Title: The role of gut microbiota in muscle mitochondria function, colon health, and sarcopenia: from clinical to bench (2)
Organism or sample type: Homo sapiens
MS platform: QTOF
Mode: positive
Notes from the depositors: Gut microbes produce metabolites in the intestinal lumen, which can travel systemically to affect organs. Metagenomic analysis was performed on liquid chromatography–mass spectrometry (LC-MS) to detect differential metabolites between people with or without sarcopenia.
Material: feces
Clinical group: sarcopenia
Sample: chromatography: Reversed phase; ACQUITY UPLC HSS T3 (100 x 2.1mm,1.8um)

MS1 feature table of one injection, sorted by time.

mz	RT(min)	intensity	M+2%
255.195	6.98	3.8e2	-
261.139	6.99	1.2e3	-
346.258	6.99	7.2e2	-
391.283	6.99	7.2e2	-
311.127	6.99	6.6e2	-
369.224	6.99	3.1e2	-
413.266	7.00	4.7e2	-
549.342	7.00	4.4e2	-
287.138	7.00	4.3e2	-
437.336	7.00	4.2e2	-
441.335	7.00	2.7e2	-
899.393	7.01	5.5e2	-
499.339	7.01	5.3e2	-
333.203	7.02	9.0e2	-
263.162	7.04	3.7e2	-
223.169	7.04	3.2e2	-
328.248	7.06	6.3e2	-
287.139	7.08	5.6e2	-
470.381	7.08	4.8e2	-
615.313	7.08	4.6e2	-
369.132	7.09	5.3e2	-
280.263	7.09	1.1e3	-
189.091	7.09	9.9e2	-
157.974	7.09	2.5e2	-
611.342	7.10	4.4e2	-
351.214	7.12	9.2e2	-
633.299	7.12	3.8e2	-
311.221	7.13	6.2e2	-
583.348	7.13	4.8e2	-
635.316	7.14	1.6e3	-
305.185	7.14	9.1e2	-
627.338	7.14	3.1e2	-
473.144	7.15	4.8e2	-
451.162	7.16	8.8e2	-
335.219	7.19	7.4e2	-
253.216	7.19	5.9e2	-
591.316	7.20	4.1e2	-
357.279	7.20	2.9e2	-
422.099	7.20	2.9e2	-
803.540	7.22	8.4e2	-
373.273	7.23	7.6e2	-
423.319	7.23	3.3e2	-
549.342	7.24	3.3e2	-
255.194	7.24	3.1e2	-
424.114	7.26	6.1e2	-
392.089	7.26	5.1e2	-
364.269	7.26	2.9e2	-
403.295	7.27	1.5e3	-
228.196	7.27	4.0e2	-
163.133	7.28	4.2e2	-
353.101	7.29	1.3e3	-
473.326	7.29	3.6e2	-
95.086	7.29	3.0e2	-
475.303	7.30	3.6e2	-
107.967	7.30	3.0e2	-
369.347	7.31	4.1e2	-
180.978	7.32	1.1e3	-
338.967	7.32	4.3e2	-
390.357	7.33	6.2e2	-
392.315	7.33	5.6e2	-
262.981	7.33	4.4e2	-
531.364	7.34	6.7e2	-
142.976	7.34	5.7e2	-
437.193	7.34	1.0e3	-
119.085	7.34	5.9e2	-
270.279	7.34	4.2e2	-
432.237	7.35	6.0e2	-
389.268	7.36	4.0e2	-
307.189	7.37	4.1e2	-
157.974	7.37	3.5e2	-
364.269	7.37	3.1e2	-
349.198	7.38	3.4e2	-
222.185	7.38	1.2e3	-
408.120	7.38	9.7e2	-
392.238	7.40	4.0e2	-
459.261	7.40	3.4e2	-
299.258	7.40	3.2e2	-
410.134	7.41	5.5e2	-
718.335	7.41	4.6e2	-
301.293	7.41	3.3e2	-
329.004	7.42	3.2e2	-
279.232	7.44	4.4e2	-
81.070	7.44	3.3e2	-
95.086	7.44	3.2e2	-
415.282	7.45	3.4e2	-
158.997	7.46	3.6e2	-
297.242	7.47	4.4e2	-
338.968	7.47	3.6e2	-
369.225	7.47	2.4e2	-
155.069	7.48	2.8e2	-
185.115	7.48	1.7e3	-
399.322	7.48	4.4e2	-
581.237	7.49	4.8e2	-
157.974	7.49	4.1e2	-
583.252	7.49	3.5e2	-
321.239	7.49	3.3e2	-
529.889	7.49	3.0e2	-
269.211	7.50	9.3e2	-
104.993	7.51	3.9e2	-
337.235	7.51	3.5e2	-
